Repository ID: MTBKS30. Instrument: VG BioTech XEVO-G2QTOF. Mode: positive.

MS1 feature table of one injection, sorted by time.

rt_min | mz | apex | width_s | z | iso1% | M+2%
3.73 | 341.064 | 2.8e2 | 3 | - | - | -
3.73 | 519.195 | 2.6e2 | 4 | - | - | -
3.74 | 535.142 | 2.1e2 | 3 | - | - | -
3.74 | 102.014 | 1.7e2 | 2 | - | - | -
3.74 | 843.251 | 1.7e2 | 3 | - | - | -
3.75 | 355.108 | 1.8e2 | 1 | - | - | -
3.75 | 130.005 | 1.7e2 | 2 | - | - | -
3.75 | 688.261 | 1.5e2 | 2 | - | - | -
3.75 | 427.163 | 1.4e2 | 4 | - | - | -
3.75 | 126.092 | 1.4e2 | 4 | - | - | -
3.75 | 443.219 | 4.3e2 | 2 | - | - | -
3.75 | 181.120 | 2.0e2 | 9 | - | - | -
3.76 | 549.170 | 2.6e2 | 5 | - | - | -
3.76 | 277.089 | 1.9e2 | 5 | - | - | -
3.76 | 309.015 | 1.4e2 | 5 | - | - | -
3.77 | 365.132 | 5.8e2 | 4 | - | - | -
3.77 | 207.136 | 4.3e2 | 13 | - | - | -
3.77 | 133.050 | 2.9e2 | 2 | - | - | -
3.77 | 235.178 | 2.3e2 | 4 | - | - | -
3.77 | 211.130 | 2.2e2 | 5 | - | - | -
3.78 | 137.094 | 5.7e2 | 4 | - | - | -
3.78 | 97.028 | 5.2e2 | 4 | - | - | -
3.78 | 395.190 | 4.8e2 | 2 | - | - | -
3.78 | 127.038 | 3.8e2 | 4 | - | - | -
3.78 | 158.000 | 3.7e2 | 4 | - | - | -
3.78 | 217.073 | 3.6e2 | 5 | - | - | -
3.78 | 253.142 | 2.9e2 | 4 | - | - | -
3.78 | 450.117 | 2.6e2 | 4 | - | - | -
3.78 | 277.095 | 2.6e2 | 5 | - | - | -
3.78 | 377.123 | 2.1e2 | 4 | - | - | -
3.78 | 155.105 | 2.1e2 | 5 | - | - | -
3.78 | 225.141 | 1.9e2 | 5 | - | - | -
3.78 | 425.155 | 1.8e2 | 4 | - | - | -
3.78 | 227.124 | 1.6e2 | 4 | - | - | -
3.78 | 935.259 | 1.4e2 | 4 | - | - | -
3.78 | 501.083 | 1.3e2 | 5 | - | - | -
3.78 | 169.120 | 1.3e2 | 5 | - | - | -
3.79 | 419.148 | 4.3e2 | 5 | - | - | -
3.79 | 265.093 | 4.0e2 | 4 | - | - | -
3.79 | 934.271 | 3.9e2 | 7 | - | - | -
3.79 | 417.166 | 3.9e2 | 3 | - | - | -
3.79 | 568.191 | 3.2e2 | 7 | - | - | -
3.79 | 85.028 | 3.1e2 | 5 | - | - | -
3.79 | 503.090 | 3.1e2 | 3 | - | - | -
3.79 | 619.737 | 3.1e2 | 4 | - | - | -
3.79 | 115.036 | 2.6e2 | 4 | - | - | -
3.79 | 842.295 | 2.4e2 | 4 | - | - | -
3.79 | 137.099 | 2.3e2 | 5 | - | - | -
3.79 | 147.042 | 2.0e2 | 4 | - | - | -
3.82 | 377.138 | 3.2e2 | 4 | - | - | -
3.82 | 164.070 | 2.1e2 | 4 | - | - | -
3.83 | 226.174 | 1.5e2 | 4 | - | - | -
3.83 | 187.131 | 3.4e2 | 3 | - | - | -
3.83 | 481.175 | 1.9e2 | 4 | - | - | -
3.83 | 757.210 | 1.7e2 | 5 | - | - | -
3.83 | 387.191 | 1.4e2 | 4 | - | - | -
3.83 | 359.175 | 3.8e2 | 3 | - | - | -
3.83 | 373.129 | 1.6e2 | 2 | - | - | -
3.84 | 494.141 | 1.7e2 | 2 | - | - | -
3.84 | 171.994 | 1.6e2 | 1 | - | - | -
3.84 | 481.197 | 1.6e2 | 2 | - | - | -
3.84 | 202.950 | 1.4e2 | 7 | - | - | -
3.84 | 580.211 | 1.3e2 | 2 | - | - | -
3.84 | 110.019 | 3.2e2 | 5 | - | - | -
3.84 | 963.279 | 3.0e2 | 8 | 1 | 70 | -
3.84 | 128.950 | 2.9e2 | 7 | - | - | -
3.84 | 143.042 | 1.8e2 | 2 | - | - | -
3.84 | 102.011 | 1.8e2 | 4 | - | - | -
3.84 | 465.164 | 1.4e2 | 1 | - | - | -
3.84 | 158.002 | 5.2e2 | 4 | - | - | -
3.84 | 592.290 | 2.8e2 | 1 | - | - | -
3.84 | 394.244 | 2.3e2 | 2 | - | - | -
3.84 | 112.018 | 2.1e2 | 2 | - | - | -
3.84 | 205.118 | 1.7e2 | 3 | - | - | -
3.84 | 151.111 | 1.5e2 | 3 | - | - | -
3.84 | 709.269 | 1.4e2 | 1 | - | - | -
3.85 | 377.143 | 1.4e2 | 3 | - | - | -
3.85 | 253.141 | 1.7e2 | 3 | - | - | -
3.85 | 183.100 | 1.7e2 | 2 | - | - | -
3.86 | 163.111 | 4.3e2 | 3 | - | - | -
3.86 | 191.105 | 2.4e2 | 2 | - | - | -
3.86 | 235.178 | 2.2e2 | 4 | - | - | -
3.86 | 196.061 | 1.8e2 | 4 | - | - | -
3.86 | 113.963 | 1.4e2 | 4 | - | - | -
3.86 | 135.117 | 3.3e2 | 4 | - | - | -
3.86 | 130.009 | 2.4e2 | 15 | - | - | -
3.86 | 631.203 | 2.3e2 | 3 | - | - | -
3.86 | 486.236 | 2.2e2 | 4 | - | - | -
3.86 | 389.219 | 1.8e2 | 2 | - | - | -
3.86 | 171.989 | 1.3e2 | 3 | - | - | -
3.87 | 197.116 | 3.2e2 | 2 | - | - | -
3.87 | 429.177 | 2.4e2 | 3 | - | - | -
3.87 | 205.125 | 2.3e2 | 2 | - | - | -
3.87 | 215.106 | 2.6e2 | 7 | - | - | -
3.87 | 234.116 | 1.9e2 | 3 | - | - | -
3.87 | 189.127 | 1.7e2 | 5 | - | - | -
3.88 | 624.286 | 5.3e2 | 2 | 1 | 51 | -
3.88 | 175.074 | 3.5e2 | 3 | - | - | -
3.88 | 606.277 | 3.4e2 | 7 | - | - | -
3.89 | 251.126 | 4.5e2 | 3 | - | - | -
